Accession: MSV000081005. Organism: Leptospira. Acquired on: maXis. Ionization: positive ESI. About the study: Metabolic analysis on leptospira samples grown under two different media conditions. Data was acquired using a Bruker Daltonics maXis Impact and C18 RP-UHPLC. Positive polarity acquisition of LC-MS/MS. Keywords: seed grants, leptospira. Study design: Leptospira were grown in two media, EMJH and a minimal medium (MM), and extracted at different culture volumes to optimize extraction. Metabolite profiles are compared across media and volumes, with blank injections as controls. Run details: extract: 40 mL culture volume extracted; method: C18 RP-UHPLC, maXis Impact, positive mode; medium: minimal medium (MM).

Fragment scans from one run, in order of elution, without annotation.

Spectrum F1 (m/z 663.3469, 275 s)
mass:133.0775 relInt:999
mass:89.0539 relInt:636
mass:177.1010 relInt:378
mass:569.2739 relInt:247
mass:525.2520 relInt:233
mass:481.2281 relInt:170
mass:87.0386 relInt:165
mass:613.2962 relInt:157
mass:393.1809 relInt:137
mass:437.2061 relInt:133

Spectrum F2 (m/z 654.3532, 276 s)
mass:133.0769 relInt:999
mass:89.0536 relInt:775
mass:177.1004 relInt:440
mass:87.0382 relInt:178
mass:155.0605 relInt:131
mass:481.2280 relInt:119
mass:525.2507 relInt:96
mass:131.0612 relInt:94
mass:239.1319 relInt:84
mass:437.2070 relInt:83

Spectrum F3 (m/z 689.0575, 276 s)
mass:133.0798 relInt:999
mass:89.0552 relInt:695
mass:177.1045 relInt:371
mass:87.0399 relInt:149
mass:569.2856 relInt:120
mass:525.2613 relInt:116
mass:613.3095 relInt:112
mass:481.2400 relInt:97
mass:657.3350 relInt:95
mass:155.0643 relInt:81

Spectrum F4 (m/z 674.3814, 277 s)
mass:133.0799 relInt:999
mass:89.0555 relInt:578
mass:177.1041 relInt:406
mass:569.2859 relInt:173
mass:525.2610 relInt:150
mass:87.0399 relInt:127
mass:481.2407 relInt:117
mass:613.3104 relInt:111
mass:221.1274 relInt:107
mass:437.2131 relInt:103

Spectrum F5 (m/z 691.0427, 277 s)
mass:133.0799 relInt:999
mass:89.0552 relInt:586
mass:177.1045 relInt:434
mass:87.0402 relInt:170
mass:481.2391 relInt:126
mass:613.3100 relInt:115
mass:569.2832 relInt:112
mass:437.2153 relInt:107
mass:525.2623 relInt:102
mass:155.0634 relInt:100

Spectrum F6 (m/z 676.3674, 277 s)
mass:133.0797 relInt:999
mass:89.0553 relInt:634
mass:177.1044 relInt:373
mass:87.0400 relInt:197
mass:569.2878 relInt:141
mass:481.2375 relInt:134
mass:525.2626 relInt:118
mass:155.0640 relInt:105
mass:437.2134 relInt:102
mass:131.0645 relInt:96

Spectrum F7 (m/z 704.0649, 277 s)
mass:133.0798 relInt:999
mass:89.0555 relInt:618
mass:177.1044 relInt:435
mass:87.0403 relInt:190
mass:525.2614 relInt:139
mass:613.3097 relInt:128
mass:481.2380 relInt:117
mass:569.2849 relInt:113
mass:657.3354 relInt:98
mass:437.2128 relInt:93

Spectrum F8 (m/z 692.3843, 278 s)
mass:133.0809 relInt:999
mass:89.0561 relInt:757
mass:177.1054 relInt:424
mass:87.0407 relInt:186
mass:569.2898 relInt:173
mass:525.2654 relInt:169
mass:481.2395 relInt:143
mass:613.3141 relInt:134
mass:393.1924 relInt:126
mass:437.2176 relInt:121

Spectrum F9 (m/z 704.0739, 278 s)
mass:133.0806 relInt:999
mass:89.0559 relInt:602
mass:177.1057 relInt:403
mass:525.2648 relInt:161
mass:87.0406 relInt:143
mass:569.2905 relInt:129
mass:221.1297 relInt:111
mass:481.2400 relInt:111
mass:437.2186 relInt:108
mass:613.3137 relInt:105

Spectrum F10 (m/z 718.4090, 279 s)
mass:133.0811 relInt:999
mass:89.0559 relInt:616
mass:177.1058 relInt:440
mass:87.0404 relInt:152
mass:525.2658 relInt:147
mass:481.2415 relInt:138
mass:613.3171 relInt:124
mass:155.0641 relInt:116
mass:569.2883 relInt:105
mass:113.0545 relInt:103

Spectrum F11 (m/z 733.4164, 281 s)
mass:133.0803 relInt:999
mass:89.0559 relInt:568
mass:177.1057 relInt:399
mass:87.0409 relInt:140
mass:569.2896 relInt:122
mass:525.2638 relInt:97
mass:131.0653 relInt:95
mass:437.2159 relInt:93
mass:481.2402 relInt:93
mass:613.3163 relInt:83

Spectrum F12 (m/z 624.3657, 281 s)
mass:622.0079 relInt:999
mass:133.0826 relInt:288
mass:89.0572 relInt:183
mass:539.9901 relInt:117
mass:177.1073 relInt:106
mass:87.0411 relInt:53
mass:558.0005 relInt:38
mass:477.9775 relInt:32

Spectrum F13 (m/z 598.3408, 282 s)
mass:133.0824 relInt:999
mass:89.0570 relInt:720
mass:177.1074 relInt:356
mass:87.0405 relInt:158
mass:102.0634 relInt:124
mass:569.2920 relInt:109
mass:137.0581 relInt:97
mass:437.2256 relInt:95
mass:111.0406 relInt:89
mass:155.0942 relInt:84

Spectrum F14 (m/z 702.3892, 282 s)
mass:133.0824 relInt:999
mass:89.0571 relInt:798
mass:177.1065 relInt:533
mass:87.0415 relInt:238
mass:111.0410 relInt:141
mass:481.2462 relInt:139
mass:437.2224 relInt:139
mass:155.0670 relInt:131
mass:393.2025 relInt:104
mass:221.1335 relInt:102

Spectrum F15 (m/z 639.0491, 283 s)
mass:133.0835 relInt:999
mass:89.0577 relInt:641
mass:177.1094 relInt:368
mass:87.0426 relInt:193
mass:111.0421 relInt:177
mass:155.0682 relInt:118
mass:144.0744 relInt:104
mass:131.0699 relInt:93
mass:166.0885 relInt:85
mass:102.0657 relInt:77

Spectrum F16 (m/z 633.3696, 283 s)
mass:133.0833 relInt:999
mass:89.0580 relInt:689
mass:177.1084 relInt:400
mass:87.0418 relInt:262
mass:393.1981 relInt:125
mass:221.1353 relInt:122
mass:481.2556 relInt:120
mass:437.2257 relInt:113
mass:124.0787 relInt:105
mass:525.2787 relInt:104

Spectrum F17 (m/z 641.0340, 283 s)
mass:133.0834 relInt:999
mass:89.0581 relInt:598
mass:177.1099 relInt:369
mass:87.0421 relInt:147
mass:155.0670 relInt:135
mass:124.0791 relInt:112
mass:111.0406 relInt:100
mass:221.1367 relInt:89
mass:102.0665 relInt:76
mass:155.0985 relInt:74

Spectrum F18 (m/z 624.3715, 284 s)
mass:622.0151 relInt:999
mass:133.0838 relInt:235
mass:89.0574 relInt:130
mass:177.1095 relInt:99
mass:539.9927 relInt:89
mass:87.0424 relInt:36
mass:558.0012 relInt:34
mass:124.0787 relInt:31
mass:477.9777 relInt:31

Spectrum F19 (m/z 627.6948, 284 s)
mass:133.0840 relInt:999
mass:89.0581 relInt:588
mass:177.1096 relInt:512
mass:87.0431 relInt:162
mass:124.0795 relInt:150
mass:144.0751 relInt:103
mass:134.0871 relInt:98
mass:221.1360 relInt:96
mass:175.0939 relInt:92
mass:525.2775 relInt:75

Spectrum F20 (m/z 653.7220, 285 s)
mass:133.0833 relInt:999
mass:89.0580 relInt:649
mass:177.1093 relInt:384
mass:87.0423 relInt:176
mass:144.0745 relInt:169
mass:155.0677 relInt:138
mass:102.0667 relInt:121
mass:124.0788 relInt:103
mass:155.0955 relInt:97
mass:131.0674 relInt:94

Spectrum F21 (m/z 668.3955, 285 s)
mass:133.0837 relInt:999
mass:89.0577 relInt:654
mass:177.1089 relInt:645
mass:144.0748 relInt:145
mass:87.0426 relInt:125
mass:221.1344 relInt:123
mass:99.0425 relInt:114
mass:166.0872 relInt:108
mass:155.0965 relInt:103
mass:155.0685 relInt:96

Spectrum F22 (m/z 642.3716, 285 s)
mass:133.0836 relInt:999
mass:89.0574 relInt:529
mass:177.1094 relInt:441
mass:87.0425 relInt:154
mass:144.0759 relInt:128
mass:155.0967 relInt:114
mass:102.0647 relInt:108
mass:124.0789 relInt:105
mass:146.0920 relInt:104
mass:221.1337 relInt:103

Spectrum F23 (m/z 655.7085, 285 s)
mass:133.0834 relInt:999
mass:89.0580 relInt:686
mass:177.1087 relInt:444
mass:124.0798 relInt:194
mass:144.0755 relInt:183
mass:87.0425 relInt:160
mass:166.0871 relInt:155
mass:221.1352 relInt:150
mass:111.0417 relInt:125
mass:155.0961 relInt:92

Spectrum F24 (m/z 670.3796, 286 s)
mass:133.0834 relInt:999
mass:89.0580 relInt:556
mass:177.1091 relInt:428
mass:87.0424 relInt:192
mass:155.0672 relInt:123
mass:144.0755 relInt:109
mass:221.1348 relInt:96
mass:124.0785 relInt:90
mass:111.0412 relInt:90
mass:166.0877 relInt:74

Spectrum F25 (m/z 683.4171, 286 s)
mass:133.0855 relInt:999
mass:89.0590 relInt:618
mass:177.1116 relInt:461
mass:87.0435 relInt:191
mass:144.0766 relInt:131
mass:155.0692 relInt:118
mass:221.1369 relInt:118
mass:166.0900 relInt:116
mass:175.0954 relInt:113
mass:124.0802 relInt:102

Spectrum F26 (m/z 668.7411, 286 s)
mass:133.0855 relInt:999
mass:89.0592 relInt:599
mass:177.1108 relInt:448
mass:87.0437 relInt:154
mass:124.0796 relInt:128
mass:102.0670 relInt:116
mass:144.0772 relInt:97
mass:111.0419 relInt:94
mass:221.1369 relInt:86
mass:113.0589 relInt:86

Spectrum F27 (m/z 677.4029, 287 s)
mass:133.0856 relInt:999
mass:89.0592 relInt:609
mass:177.1115 relInt:413
mass:87.0430 relInt:198
mass:221.1373 relInt:160
mass:134.0891 relInt:132
mass:155.0673 relInt:119
mass:175.0963 relInt:108
mass:137.0599 relInt:99
mass:481.2549 relInt:99

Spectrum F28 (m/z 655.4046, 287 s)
mass:133.0852 relInt:999
mass:89.0591 relInt:644
mass:177.1119 relInt:472
mass:221.1362 relInt:150
mass:87.0435 relInt:137
mass:102.0679 relInt:133
mass:155.1001 relInt:125
mass:124.0806 relInt:124
mass:146.0945 relInt:97
mass:481.2554 relInt:95

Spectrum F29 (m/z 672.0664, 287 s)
mass:133.0852 relInt:999
mass:89.0589 relInt:598
mass:177.1112 relInt:423
mass:87.0434 relInt:188
mass:221.1368 relInt:156
mass:124.0799 relInt:143
mass:175.0969 relInt:103
mass:155.1003 relInt:93
mass:155.0699 relInt:80
mass:146.0938 relInt:79

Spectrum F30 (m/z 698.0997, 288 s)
mass:133.0874 relInt:999
mass:89.0600 relInt:639
mass:177.1140 relInt:407
mass:87.0442 relInt:175
mass:124.0819 relInt:143
mass:144.0797 relInt:137
mass:166.0919 relInt:118
mass:111.0451 relInt:94
mass:155.0723 relInt:87
mass:102.0684 relInt:82

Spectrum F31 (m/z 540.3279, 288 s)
mass:133.0867 relInt:999
mass:89.0597 relInt:655
mass:177.1141 relInt:405
mass:144.0785 relInt:206
mass:87.0453 relInt:198
mass:99.0451 relInt:188
mass:102.0672 relInt:152
mass:221.1421 relInt:145
mass:166.0927 relInt:143
mass:111.0447 relInt:135

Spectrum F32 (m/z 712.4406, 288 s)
mass:133.0871 relInt:999
mass:89.0598 relInt:482
mass:177.1137 relInt:434
mass:87.0444 relInt:172
mass:221.1400 relInt:153
mass:155.0712 relInt:126
mass:144.0789 relInt:113
mass:155.1023 relInt:110
mass:166.0926 relInt:105
mass:175.0988 relInt:103

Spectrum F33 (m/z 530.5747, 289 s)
mass:133.0869 relInt:999
mass:89.0599 relInt:761
mass:177.1148 relInt:476
mass:87.0448 relInt:198
mass:124.0813 relInt:184
mass:144.0782 relInt:175
mass:102.0685 relInt:156
mass:73.0282 relInt:129
mass:111.0451 relInt:123
mass:221.1380 relInt:112

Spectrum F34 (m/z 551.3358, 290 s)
mass:133.0867 relInt:999
mass:89.0598 relInt:731
mass:177.1139 relInt:442
mass:87.0444 relInt:232
mass:102.0685 relInt:198
mass:124.0806 relInt:172
mass:144.0781 relInt:133
mass:111.0443 relInt:131
mass:221.1388 relInt:124
mass:99.0447 relInt:117

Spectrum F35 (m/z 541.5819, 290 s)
mass:133.0868 relInt:999
mass:89.0600 relInt:782
mass:177.1134 relInt:433
mass:124.0819 relInt:242
mass:144.0786 relInt:235
mass:87.0447 relInt:162
mass:102.0679 relInt:161
mass:146.0957 relInt:136
mass:73.0280 relInt:130
mass:221.1407 relInt:129

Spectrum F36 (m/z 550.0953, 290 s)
mass:133.0870 relInt:999
mass:89.0601 relInt:541
mass:177.1133 relInt:345
mass:87.0437 relInt:194
mass:124.0823 relInt:189
mass:144.0779 relInt:147
mass:102.0680 relInt:136
mass:122.0653 relInt:124
mass:111.0449 relInt:115
mass:155.0988 relInt:91

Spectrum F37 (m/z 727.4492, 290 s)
mass:133.0869 relInt:999
mass:177.1132 relInt:577
mass:89.0601 relInt:478
mass:87.0444 relInt:141
mass:221.1397 relInt:126
mass:124.0819 relInt:125
mass:136.0769 relInt:124
mass:155.0715 relInt:124
mass:134.0900 relInt:115
mass:144.0778 relInt:109

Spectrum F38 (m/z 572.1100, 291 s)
mass:133.0865 relInt:999
mass:89.0602 relInt:579
mass:177.1134 relInt:413
mass:87.0438 relInt:231
mass:144.0786 relInt:219
mass:124.0818 relInt:219
mass:102.0689 relInt:140
mass:166.0912 relInt:133
mass:111.0440 relInt:132
mass:221.1386 relInt:124

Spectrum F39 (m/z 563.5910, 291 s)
mass:133.0868 relInt:999
mass:89.0599 relInt:769
mass:177.1135 relInt:463
mass:144.0787 relInt:214
mass:102.0684 relInt:185
mass:87.0442 relInt:178
mass:124.0814 relInt:162
mass:221.1408 relInt:139
mass:122.0650 relInt:123
mass:111.0448 relInt:116

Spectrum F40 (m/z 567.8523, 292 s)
mass:133.0869 relInt:999
mass:89.0601 relInt:699
mass:177.1137 relInt:416
mass:102.0685 relInt:226
mass:87.0439 relInt:188
mass:124.0814 relInt:179
mass:144.0788 relInt:144
mass:122.0662 relInt:130
mass:111.0440 relInt:128
mass:155.1001 relInt:120

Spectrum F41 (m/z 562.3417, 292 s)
mass:133.0864 relInt:999
mass:89.0601 relInt:735
mass:177.1137 relInt:439
mass:144.0785 relInt:226
mass:87.0438 relInt:219
mass:124.0816 relInt:214
mass:102.0684 relInt:150
mass:146.0946 relInt:141
mass:166.0921 relInt:131
mass:221.1400 relInt:115

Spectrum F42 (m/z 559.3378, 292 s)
mass:133.0863 relInt:999
mass:89.0599 relInt:790
mass:177.1136 relInt:519
mass:102.0678 relInt:265
mass:87.0435 relInt:225
mass:124.0823 relInt:211
mass:144.0789 relInt:185
mass:155.1007 relInt:166
mass:146.0958 relInt:157
mass:221.1385 relInt:133

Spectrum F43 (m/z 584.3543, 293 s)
mass:133.0870 relInt:999
mass:89.0600 relInt:710
mass:177.1135 relInt:465
mass:144.0787 relInt:202
mass:124.0820 relInt:197
mass:102.0683 relInt:180
mass:87.0447 relInt:161
mass:122.0660 relInt:134
mass:111.0450 relInt:132
mass:99.0448 relInt:120

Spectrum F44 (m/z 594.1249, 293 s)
mass:133.0866 relInt:999
mass:89.0602 relInt:609
mass:177.1134 relInt:528
mass:87.0439 relInt:205
mass:144.0780 relInt:194
mass:102.0681 relInt:183
mass:124.0822 relInt:160
mass:166.0923 relInt:105
mass:155.1008 relInt:99
mass:221.1401 relInt:98

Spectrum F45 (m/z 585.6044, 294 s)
mass:133.0867 relInt:999
mass:89.0602 relInt:641
mass:177.1137 relInt:539
mass:102.0681 relInt:314
mass:124.0816 relInt:261
mass:144.0784 relInt:191
mass:87.0443 relInt:186
mass:155.1000 relInt:129
mass:221.1401 relInt:113
mass:166.0928 relInt:110

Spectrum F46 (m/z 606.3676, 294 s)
mass:133.0864 relInt:999
mass:89.0600 relInt:658
mass:177.1132 relInt:381
mass:87.0447 relInt:184
mass:124.0816 relInt:169
mass:102.0678 relInt:157
mass:144.0788 relInt:153
mass:166.0920 relInt:105
mass:155.1006 relInt:105
mass:80.0546 relInt:100

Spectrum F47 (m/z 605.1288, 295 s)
mass:133.0868 relInt:999
mass:89.0600 relInt:710
mass:177.1134 relInt:491
mass:102.0681 relInt:230
mass:124.0811 relInt:214
mass:87.0441 relInt:200
mass:144.0783 relInt:171
mass:221.1402 relInt:142
mass:146.0951 relInt:135
mass:155.1002 relInt:125

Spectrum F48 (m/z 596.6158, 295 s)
mass:133.0868 relInt:999
mass:89.0599 relInt:620
mass:177.1134 relInt:442
mass:124.0815 relInt:205
mass:102.0688 relInt:202
mass:144.0789 relInt:140
mass:87.0447 relInt:139
mass:166.0912 relInt:118
mass:146.0943 relInt:103
mass:221.1400 relInt:98

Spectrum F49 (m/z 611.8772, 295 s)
mass:133.0868 relInt:999
mass:89.0601 relInt:861
mass:177.1133 relInt:433
mass:124.0813 relInt:272
mass:87.0439 relInt:218
mass:144.0782 relInt:202
mass:102.0680 relInt:191
mass:111.0439 relInt:147
mass:221.1399 relInt:132
mass:80.0554 relInt:129

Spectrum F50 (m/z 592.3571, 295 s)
mass:133.0865 relInt:999
mass:89.0593 relInt:562
mass:177.1129 relInt:506
mass:124.0819 relInt:257
mass:102.0675 relInt:204
mass:87.0444 relInt:165
mass:73.0292 relInt:111
mass:146.0959 relInt:102
mass:80.0549 relInt:84
mass:221.1413 relInt:81

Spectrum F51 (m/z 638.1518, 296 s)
mass:133.0867 relInt:999
mass:89.0598 relInt:717
mass:177.1133 relInt:366
mass:87.0436 relInt:246
mass:124.0814 relInt:242
mass:144.0785 relInt:205
mass:221.1410 relInt:178
mass:146.0943 relInt:131
mass:122.0652 relInt:129
mass:155.1000 relInt:111

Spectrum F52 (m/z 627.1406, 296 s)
mass:133.0864 relInt:999
mass:89.0600 relInt:610
mass:177.1136 relInt:455
mass:102.0681 relInt:209
mass:87.0440 relInt:191
mass:124.0808 relInt:173
mass:80.0549 relInt:146
mass:144.0794 relInt:139
mass:221.1391 relInt:112
mass:99.0439 relInt:108

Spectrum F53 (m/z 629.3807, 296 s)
mass:133.0868 relInt:999
mass:89.0603 relInt:680
mass:177.1136 relInt:393
mass:144.0787 relInt:192
mass:87.0448 relInt:177
mass:102.0675 relInt:154
mass:221.1392 relInt:141
mass:122.0664 relInt:141
mass:124.0811 relInt:126
mass:155.1003 relInt:115

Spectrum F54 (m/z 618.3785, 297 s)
mass:133.0867 relInt:999
mass:89.0598 relInt:759
mass:177.1127 relInt:494
mass:540.0059 relInt:420
mass:102.0683 relInt:261
mass:87.0448 relInt:228
mass:124.0821 relInt:219
mass:146.0959 relInt:150
mass:477.9870 relInt:147
mass:229.1452 relInt:113

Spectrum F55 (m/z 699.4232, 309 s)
mass:133.0863 relInt:999
mass:89.0600 relInt:712
mass:177.1133 relInt:427
mass:87.0439 relInt:251
mass:102.0687 relInt:176
mass:124.0818 relInt:165
mass:131.0703 relInt:128
mass:113.0605 relInt:105
mass:175.0964 relInt:103
mass:155.1007 relInt:102

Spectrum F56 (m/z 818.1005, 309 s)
mass:133.0868 relInt:999
mass:89.0597 relInt:575
mass:177.1139 relInt:464
mass:199.1322 relInt:296
mass:129.1037 relInt:151
mass:221.1397 relInt:145
mass:87.0448 relInt:136
mass:102.0686 relInt:127
mass:175.0966 relInt:127
mass:124.0807 relInt:109

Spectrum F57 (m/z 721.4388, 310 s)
mass:133.0866 relInt:999
mass:89.0595 relInt:666
mass:177.1128 relInt:502
mass:221.1406 relInt:162
mass:124.0810 relInt:162
mass:87.0443 relInt:146
mass:155.0994 relInt:128
mass:113.0602 relInt:124
mass:102.0679 relInt:105
mass:144.0784 relInt:102

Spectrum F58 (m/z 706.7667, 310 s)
mass:133.0873 relInt:999
mass:89.0599 relInt:721
mass:177.1131 relInt:453
mass:102.0684 relInt:219
mass:87.0435 relInt:167
mass:131.0717 relInt:131
mass:124.0822 relInt:131
mass:113.0614 relInt:106
mass:134.0885 relInt:106
mass:73.0288 relInt:98

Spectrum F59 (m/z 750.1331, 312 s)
mass:133.0869 relInt:999
mass:89.0598 relInt:594
mass:177.1132 relInt:498
mass:124.0810 relInt:146
mass:102.0678 relInt:134
mass:87.0445 relInt:118
mass:221.1395 relInt:104
mass:113.0595 relInt:86
mass:131.0713 relInt:77
mass:155.0995 relInt:75

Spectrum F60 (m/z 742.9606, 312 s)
mass:133.0866 relInt:999
mass:89.0597 relInt:737
mass:177.1130 relInt:539
mass:102.0678 relInt:195
mass:87.0449 relInt:143
mass:124.0815 relInt:135
mass:221.1376 relInt:103
mass:113.0611 relInt:100
mass:166.0917 relInt:96
mass:175.0970 relInt:89

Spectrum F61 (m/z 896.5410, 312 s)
mass:133.0863 relInt:999
mass:89.0608 relInt:609
mass:177.1127 relInt:451
mass:87.0447 relInt:168
mass:221.1398 relInt:167
mass:134.0876 relInt:112
mass:129.1022 relInt:98
mass:124.0819 relInt:91
mass:91.0479 relInt:91
mass:175.0995 relInt:81

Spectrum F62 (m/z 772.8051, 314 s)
mass:133.0867 relInt:999
mass:89.0599 relInt:687
mass:177.1138 relInt:355
mass:87.0446 relInt:211
mass:102.0687 relInt:128
mass:124.0819 relInt:100
mass:146.0963 relInt:99
mass:221.1405 relInt:96
mass:113.0611 relInt:88
mass:175.0969 relInt:84

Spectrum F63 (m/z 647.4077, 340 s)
mass:171.1387 relInt:999
mass:133.0858 relInt:263
mass:177.1143 relInt:169
mass:89.0599 relInt:163
mass:172.1417 relInt:132
mass:195.1400 relInt:130
mass:111.0441 relInt:97
mass:155.0700 relInt:82
mass:239.1481 relInt:79
mass:323.2595 relInt:79

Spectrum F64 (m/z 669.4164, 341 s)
mass:171.1389 relInt:999
mass:195.1394 relInt:674
mass:281.1767 relInt:322
mass:133.0868 relInt:285
mass:325.2031 relInt:193
mass:89.0609 relInt:171
mass:177.1120 relInt:169
mass:651.3947 relInt:127
mass:172.1438 relInt:90
mass:371.2094 relInt:70

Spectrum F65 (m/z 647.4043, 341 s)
mass:171.1385 relInt:999
mass:133.0859 relInt:280
mass:195.1381 relInt:204
mass:89.0596 relInt:191
mass:177.1140 relInt:124
mass:155.0732 relInt:93
mass:337.2393 relInt:87
mass:87.0447 relInt:85
mass:172.1448 relInt:84
mass:109.1019 relInt:61

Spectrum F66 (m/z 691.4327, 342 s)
mass:171.1389 relInt:999
mass:133.0865 relInt:388
mass:177.1135 relInt:178
mass:89.0603 relInt:160
mass:323.2596 relInt:97
mass:172.1402 relInt:83
mass:199.0967 relInt:70
mass:155.0718 relInt:63
mass:131.0691 relInt:58
mass:221.1403 relInt:51

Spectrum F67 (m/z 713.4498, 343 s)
mass:171.1396 relInt:999
mass:133.0874 relInt:454
mass:195.1388 relInt:372
mass:281.1758 relInt:266
mass:89.0606 relInt:228
mass:177.1146 relInt:214
mass:325.2047 relInt:91
mass:172.1422 relInt:90
mass:323.2627 relInt:86
mass:437.2425 relInt:66

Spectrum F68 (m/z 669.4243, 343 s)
mass:171.1396 relInt:999
mass:133.0861 relInt:411
mass:89.0597 relInt:194
mass:177.1125 relInt:158
mass:323.2634 relInt:133
mass:195.1388 relInt:114
mass:87.0456 relInt:101
mass:172.1424 relInt:85
mass:437.2370 relInt:67
mass:283.1779 relInt:62

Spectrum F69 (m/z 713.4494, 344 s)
mass:171.1399 relInt:999
mass:133.0874 relInt:326
mass:89.0601 relInt:178
mass:177.1137 relInt:156
mass:323.2591 relInt:129
mass:172.1418 relInt:74
mass:279.2342 relInt:73
mass:87.0432 relInt:68
mass:195.1384 relInt:64
mass:287.1504 relInt:61

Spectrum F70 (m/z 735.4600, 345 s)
mass:171.1396 relInt:999
mass:133.0873 relInt:290
mass:323.2596 relInt:251
mass:89.0606 relInt:228
mass:177.1132 relInt:145
mass:172.1435 relInt:115
mass:279.2340 relInt:79
mass:87.0455 relInt:72
mass:375.2029 relInt:63
mass:331.1740 relInt:59

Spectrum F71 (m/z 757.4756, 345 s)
mass:171.1402 relInt:999
mass:133.0867 relInt:498
mass:323.2605 relInt:460
mass:89.0594 relInt:286
mass:279.2338 relInt:191
mass:324.2621 relInt:181
mass:177.1141 relInt:172
mass:195.1369 relInt:165
mass:281.1781 relInt:142
mass:172.1421 relInt:123

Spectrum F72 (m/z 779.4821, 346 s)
mass:171.1388 relInt:999
mass:323.2612 relInt:934
mass:133.0872 relInt:728
mass:89.0600 relInt:350
mass:177.1137 relInt:343
mass:279.2347 relInt:327
mass:324.2638 relInt:172
mass:131.0701 relInt:124
mass:172.1446 relInt:107
mass:243.1229 relInt:99

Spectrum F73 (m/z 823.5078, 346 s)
mass:323.2612 relInt:999
mass:133.0867 relInt:731
mass:171.1397 relInt:443
mass:89.0601 relInt:325
mass:177.1146 relInt:303
mass:279.2335 relInt:276
mass:324.2635 relInt:251
mass:287.1494 relInt:111
mass:221.1406 relInt:96
mass:331.1750 relInt:84

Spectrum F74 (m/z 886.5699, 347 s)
mass:323.2599 relInt:999
mass:133.0871 relInt:459
mass:279.2333 relInt:215
mass:177.1131 relInt:199
mass:89.0601 relInt:196
mass:324.2636 relInt:178
mass:171.1399 relInt:113
mass:281.1772 relInt:99
mass:239.1492 relInt:88
mass:195.1384 relInt:84

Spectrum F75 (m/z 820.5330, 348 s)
mass:323.2606 relInt:999
mass:133.0871 relInt:434
mass:171.1394 relInt:254
mass:279.2331 relInt:247
mass:89.0604 relInt:236
mass:324.2646 relInt:218
mass:177.1134 relInt:166
mass:261.2240 relInt:62
mass:375.2010 relInt:60
mass:155.0710 relInt:55

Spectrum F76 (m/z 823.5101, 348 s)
mass:323.2613 relInt:999
mass:133.0877 relInt:523
mass:171.1404 relInt:392
mass:279.2341 relInt:265
mass:177.1136 relInt:218
mass:324.2635 relInt:211
mass:89.0599 relInt:210
mass:280.2367 relInt:73
mass:155.0734 relInt:66
mass:172.1453 relInt:63

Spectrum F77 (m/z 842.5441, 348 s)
mass:323.2607 relInt:999
mass:133.0873 relInt:450
mass:324.2632 relInt:253
mass:89.0605 relInt:249
mass:279.2337 relInt:245
mass:171.1392 relInt:204
mass:177.1136 relInt:195
mass:221.1396 relInt:84
mass:261.2249 relInt:79
mass:331.1770 relInt:64

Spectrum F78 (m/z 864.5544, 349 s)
mass:323.2597 relInt:999
mass:133.0867 relInt:458
mass:324.2652 relInt:258
mass:279.2339 relInt:250
mass:89.0602 relInt:232
mass:177.1137 relInt:197
mass:171.1402 relInt:125
mass:131.0712 relInt:70
mass:129.1044 relInt:68
mass:136.0763 relInt:64

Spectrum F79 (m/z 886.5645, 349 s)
mass:323.2598 relInt:999
mass:133.0871 relInt:465
mass:324.2649 relInt:242
mass:279.2333 relInt:236
mass:89.0601 relInt:188
mass:177.1138 relInt:143
mass:171.1389 relInt:70
mass:261.2238 relInt:65
mass:283.1760 relInt:52
mass:481.2646 relInt:51

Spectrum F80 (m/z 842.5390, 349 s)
mass:323.2606 relInt:999
mass:133.0872 relInt:377
mass:279.2344 relInt:270
mass:324.2620 relInt:220
mass:89.0602 relInt:187
mass:177.1129 relInt:172
mass:155.0717 relInt:89
mass:261.2240 relInt:89
mass:171.1390 relInt:80
mass:221.1391 relInt:65

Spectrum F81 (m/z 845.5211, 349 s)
mass:323.2604 relInt:999
mass:133.0869 relInt:397
mass:279.2340 relInt:244
mass:324.2646 relInt:216
mass:177.1130 relInt:166
mass:89.0601 relInt:166
mass:171.1400 relInt:84
mass:287.1529 relInt:68
mass:525.2900 relInt:66
mass:221.1384 relInt:56

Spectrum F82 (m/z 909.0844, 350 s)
mass:323.2603 relInt:999
mass:133.0869 relInt:395
mass:279.2340 relInt:214
mass:177.1131 relInt:196
mass:324.2634 relInt:165
mass:89.0606 relInt:141
mass:87.0439 relInt:49
mass:155.0704 relInt:48
mass:280.2360 relInt:47
mass:321.2422 relInt:47

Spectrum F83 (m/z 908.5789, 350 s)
mass:323.2601 relInt:999
mass:133.0877 relInt:450
mass:324.2642 relInt:269
mass:279.2322 relInt:253
mass:177.1129 relInt:234
mass:89.0603 relInt:206
mass:305.2507 relInt:63
mass:321.2438 relInt:62
mass:221.1409 relInt:61
mass:375.2029 relInt:52

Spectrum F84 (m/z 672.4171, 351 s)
mass:323.2599 relInt:999
mass:133.0871 relInt:698
mass:89.0594 relInt:404
mass:279.2332 relInt:320
mass:177.1132 relInt:280
mass:525.2891 relInt:201
mass:481.2611 relInt:186
mass:261.2212 relInt:145
mass:87.0449 relInt:139
mass:324.2611 relInt:138

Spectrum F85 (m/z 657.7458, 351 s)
mass:323.2601 relInt:999
mass:133.0877 relInt:565
mass:89.0605 relInt:452
mass:279.2336 relInt:352
mass:177.1123 relInt:270
mass:324.2618 relInt:212
mass:437.2378 relInt:146
mass:111.0458 relInt:115
mass:569.3124 relInt:108
mass:135.1162 relInt:105

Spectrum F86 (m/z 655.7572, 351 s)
mass:323.2593 relInt:999
mass:133.0864 relInt:705
mass:89.0592 relInt:573
mass:177.1135 relInt:280
mass:279.2343 relInt:216
mass:324.2631 relInt:158
mass:525.2842 relInt:130
mass:393.2125 relInt:117
mass:87.0453 relInt:114
mass:569.3165 relInt:112

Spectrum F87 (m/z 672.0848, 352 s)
mass:323.2596 relInt:999
mass:133.0874 relInt:861
mass:89.0603 relInt:489
mass:177.1133 relInt:370
mass:279.2337 relInt:296
mass:324.2647 relInt:285
mass:569.3169 relInt:150
mass:171.1383 relInt:146
mass:437.2372 relInt:120
mass:525.2830 relInt:113

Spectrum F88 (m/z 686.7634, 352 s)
mass:323.2578 relInt:999
mass:133.0870 relInt:882
mass:89.0604 relInt:503
mass:279.2361 relInt:340
mass:177.1145 relInt:334
mass:324.2628 relInt:317
mass:525.2891 relInt:154
mass:569.3097 relInt:149
mass:437.2345 relInt:148
mass:481.2585 relInt:142

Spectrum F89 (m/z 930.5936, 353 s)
mass:323.2586 relInt:999
mass:133.0867 relInt:805
mass:89.0609 relInt:411
mass:177.1132 relInt:320
mass:321.2446 relInt:208
mass:324.2672 relInt:200
mass:279.2326 relInt:194
mass:129.1041 relInt:171
mass:86.0956 relInt:146
mass:87.0443 relInt:121

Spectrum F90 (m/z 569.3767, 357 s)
mass:323.2603 relInt:999
mass:133.0863 relInt:294
mass:324.2653 relInt:239
mass:95.0861 relInt:233
mass:177.1137 relInt:156
mass:89.0599 relInt:151
mass:279.2309 relInt:139
mass:171.1389 relInt:137
mass:147.1188 relInt:101
mass:261.2227 relInt:98

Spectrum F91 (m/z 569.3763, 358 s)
mass:323.2608 relInt:999
mass:133.0861 relInt:287
mass:279.2346 relInt:250
mass:324.2643 relInt:197
mass:89.0604 relInt:190
mass:177.1146 relInt:164
mass:87.0426 relInt:86
mass:261.2260 relInt:70
mass:153.1278 relInt:70
mass:109.1017 relInt:69

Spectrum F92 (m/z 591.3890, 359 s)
mass:323.2606 relInt:999
mass:133.0863 relInt:337
mass:279.2312 relInt:300
mass:89.0598 relInt:256
mass:324.2631 relInt:205
mass:87.0440 relInt:126
mass:149.1314 relInt:118
mass:137.0576 relInt:98
mass:135.1194 relInt:96
mass:93.0730 relInt:82

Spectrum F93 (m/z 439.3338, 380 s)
mass:161.1087 relInt:999
mass:162.1113 relInt:130
mass:279.2343 relInt:109
mass:95.0860 relInt:108
mass:81.0705 relInt:80
mass:137.1340 relInt:60
mass:173.1339 relInt:51
mass:109.1020 relInt:46
mass:149.1328 relInt:33
mass:67.0552 relInt:31

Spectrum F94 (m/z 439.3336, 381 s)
mass:161.1089 relInt:999
mass:95.0859 relInt:140
mass:162.1117 relInt:104
mass:81.0704 relInt:95
mass:279.2339 relInt:84
mass:109.1021 relInt:54
mass:123.1168 relInt:53
mass:137.1337 relInt:42
mass:173.1337 relInt:39
mass:67.0536 relInt:34

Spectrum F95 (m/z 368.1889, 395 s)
mass:327.1637 relInt:999
mass:325.1508 relInt:243
mass:309.1540 relInt:220
mass:307.1346 relInt:140
mass:328.1628 relInt:86
mass:157.0191 relInt:59
mass:326.1685 relInt:56
mass:188.0170 relInt:51
mass:323.1527 relInt:49
mass:243.0742 relInt:46

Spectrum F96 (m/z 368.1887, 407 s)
mass:327.1632 relInt:999
mass:309.1519 relInt:429
mass:325.1479 relInt:231
mass:307.1359 relInt:217
mass:328.1653 relInt:122
mass:308.1443 relInt:100
mass:189.0101 relInt:98
mass:245.0515 relInt:95
mass:179.0540 relInt:95
mass:310.1525 relInt:84

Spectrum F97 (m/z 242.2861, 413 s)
mass:242.2872 relInt:999
mass:208.8843 relInt:244
mass:85.1014 relInt:201
mass:226.8968 relInt:162
mass:71.0857 relInt:156
mass:190.8737 relInt:145
mass:90.9485 relInt:129
mass:118.9446 relInt:122
mass:136.9552 relInt:122
mass:72.9362 relInt:105

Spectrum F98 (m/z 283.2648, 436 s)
mass:180.0819 relInt:999
mass:208.8845 relInt:279
mass:226.8957 relInt:175
mass:236.8802 relInt:133
mass:181.0897 relInt:124
mass:190.8741 relInt:115
mass:231.9013 relInt:107
mass:218.8709 relInt:91
mass:213.8887 relInt:48
mass:209.8863 relInt:47

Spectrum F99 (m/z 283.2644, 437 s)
mass:180.0820 relInt:999
mass:208.8845 relInt:161
mass:181.0903 relInt:115
mass:236.8794 relInt:105
mass:226.8951 relInt:94
mass:190.8728 relInt:77
mass:231.9013 relInt:72
mass:200.8695 relInt:45
mass:218.8691 relInt:43
mass:113.9634 relInt:38

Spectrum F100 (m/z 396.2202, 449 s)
mass:355.1946 relInt:999
mass:335.1702 relInt:348
mass:337.1841 relInt:336
mass:356.1958 relInt:251
mass:353.1793 relInt:188
mass:245.0473 relInt:103
mass:371.1896 relInt:91
mass:354.1884 relInt:83
mass:336.1719 relInt:70
mass:333.1561 relInt:70

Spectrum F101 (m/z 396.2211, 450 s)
mass:355.1946 relInt:999
mass:337.1841 relInt:371
mass:335.1689 relInt:326
mass:356.1982 relInt:299
mass:353.1800 relInt:233
mass:371.1894 relInt:232
mass:245.0468 relInt:108
mass:256.8879 relInt:108
mass:333.1508 relInt:104
mass:189.0067 relInt:99

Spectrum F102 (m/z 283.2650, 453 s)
mass:208.8847 relInt:999
mass:226.8948 relInt:643
mass:231.9010 relInt:486
mass:190.8737 relInt:458
mass:236.8792 relInt:393
mass:200.8703 relInt:211
mass:218.8676 relInt:207
mass:210.8989 relInt:176
mass:249.9126 relInt:167
mass:213.8897 relInt:150

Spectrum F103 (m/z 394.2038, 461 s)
mass:371.1886 relInt:999
mass:245.0485 relInt:320
mass:369.1719 relInt:286
mass:353.1813 relInt:254
mass:229.0529 relInt:198
mass:351.1637 relInt:195
mass:372.1956 relInt:186
mass:354.1838 relInt:94
mass:349.1438 relInt:79
mass:352.1656 relInt:77

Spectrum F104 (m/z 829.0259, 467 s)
mass:309.2809 relInt:999
mass:133.0871 relInt:330
mass:89.0600 relInt:195
mass:310.2855 relInt:185
mass:177.1133 relInt:172
mass:525.2912 relInt:94
mass:393.2120 relInt:91
mass:481.2627 relInt:73
mass:87.0463 relInt:67
mass:265.2560 relInt:66

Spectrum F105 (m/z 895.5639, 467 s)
mass:309.2809 relInt:999
mass:133.0864 relInt:348
mass:310.2832 relInt:190
mass:89.0598 relInt:184
mass:177.1139 relInt:170
mass:525.2904 relInt:77
mass:437.2370 relInt:59
mass:569.3141 relInt:56
mass:87.0440 relInt:51
mass:481.2626 relInt:49

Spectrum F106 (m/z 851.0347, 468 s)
mass:309.2805 relInt:999
mass:133.0868 relInt:412
mass:89.0604 relInt:224
mass:310.2849 relInt:208
mass:177.1141 relInt:181
mass:525.2869 relInt:87
mass:569.3163 relInt:75
mass:481.2672 relInt:68
mass:375.2047 relInt:57
mass:847.5057 relInt:52

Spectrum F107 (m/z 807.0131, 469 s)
mass:309.2814 relInt:999
mass:133.0861 relInt:231
mass:310.2838 relInt:228
mass:184.0751 relInt:165
mass:177.1128 relInt:160
mass:89.0606 relInt:147
mass:481.2623 relInt:92
mass:525.2897 relInt:74
mass:287.1501 relInt:57
mass:305.1597 relInt:55

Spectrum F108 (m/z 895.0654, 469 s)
mass:309.2809 relInt:999
mass:133.0869 relInt:384
mass:89.0607 relInt:192
mass:310.2828 relInt:182
mass:177.1143 relInt:181
mass:525.2866 relInt:79
mass:569.3182 relInt:71
mass:327.2096 relInt:56
mass:305.1589 relInt:51
mass:87.0453 relInt:49

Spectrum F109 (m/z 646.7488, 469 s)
mass:309.2804 relInt:999
mass:133.0866 relInt:282
mass:569.3142 relInt:170
mass:89.0607 relInt:157
mass:310.2816 relInt:157
mass:177.1104 relInt:129
mass:481.2657 relInt:97
mass:137.0596 relInt:91
mass:393.2195 relInt:82
mass:525.2885 relInt:82

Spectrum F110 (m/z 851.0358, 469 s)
mass:309.2811 relInt:999
mass:133.0867 relInt:301
mass:310.2852 relInt:263
mass:89.0598 relInt:188
mass:177.1136 relInt:167
mass:525.2900 relInt:88
mass:569.3195 relInt:85
mass:481.2636 relInt:84
mass:283.1768 relInt:71
mass:331.1774 relInt:59

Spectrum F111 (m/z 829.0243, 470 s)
mass:309.2803 relInt:999
mass:133.0881 relInt:302
mass:310.2843 relInt:189
mass:89.0603 relInt:176
mass:177.1140 relInt:143
mass:437.2377 relInt:79
mass:481.2648 relInt:78
mass:525.2891 relInt:76
mass:569.3165 relInt:61
mass:184.0758 relInt:49

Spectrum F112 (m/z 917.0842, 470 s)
mass:309.2808 relInt:999
mass:133.0869 relInt:367
mass:89.0597 relInt:225
mass:310.2851 relInt:211
mass:177.1138 relInt:168
mass:481.2606 relInt:59
mass:393.2135 relInt:58
mass:459.2812 relInt:52
mass:525.2925 relInt:51
mass:265.2529 relInt:49

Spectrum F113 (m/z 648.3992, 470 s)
mass:309.2804 relInt:999
mass:133.0863 relInt:275
mass:310.2844 relInt:162
mass:89.0588 relInt:159
mass:177.1145 relInt:137
mass:95.0507 relInt:84
mass:525.2902 relInt:84
mass:481.2603 relInt:80
mass:437.2378 relInt:73
mass:646.3848 relInt:67

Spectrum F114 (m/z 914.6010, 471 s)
mass:309.2806 relInt:999
mass:133.0871 relInt:312
mass:310.2842 relInt:270
mass:177.1137 relInt:200
mass:89.0606 relInt:169
mass:569.3157 relInt:97
mass:911.5872 relInt:75
mass:481.2662 relInt:70
mass:910.5795 relInt:67
mass:437.2412 relInt:63

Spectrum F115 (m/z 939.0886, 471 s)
mass:309.2808 relInt:999
mass:133.0864 relInt:378
mass:310.2838 relInt:250
mass:177.1128 relInt:153
mass:89.0593 relInt:111
mass:393.2141 relInt:71
mass:221.1366 relInt:53
mass:481.2628 relInt:45
mass:155.0725 relInt:44
mass:113.0601 relInt:42

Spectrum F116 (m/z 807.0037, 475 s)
mass:309.2801 relInt:999
mass:133.0865 relInt:300
mass:184.0743 relInt:236
mass:310.2842 relInt:202
mass:311.2966 relInt:156
mass:89.0600 relInt:142
mass:177.1142 relInt:140
mass:481.2636 relInt:90
mass:87.0444 relInt:66
mass:265.2565 relInt:66

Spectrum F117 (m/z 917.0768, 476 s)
mass:309.2796 relInt:999
mass:133.0865 relInt:305
mass:177.1122 relInt:174
mass:310.2808 relInt:169
mass:89.0598 relInt:162
mass:311.2933 relInt:96
mass:913.5496 relInt:73
mass:481.2609 relInt:70
mass:569.3137 relInt:67
mass:221.1433 relInt:63

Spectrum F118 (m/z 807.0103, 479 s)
mass:309.2805 relInt:999
mass:133.0865 relInt:355
mass:184.0733 relInt:273
mass:310.2855 relInt:265
mass:89.0611 relInt:175
mass:177.1125 relInt:122
mass:311.2929 relInt:121
mass:265.2591 relInt:100
mass:87.0440 relInt:83
mass:803.9647 relInt:82
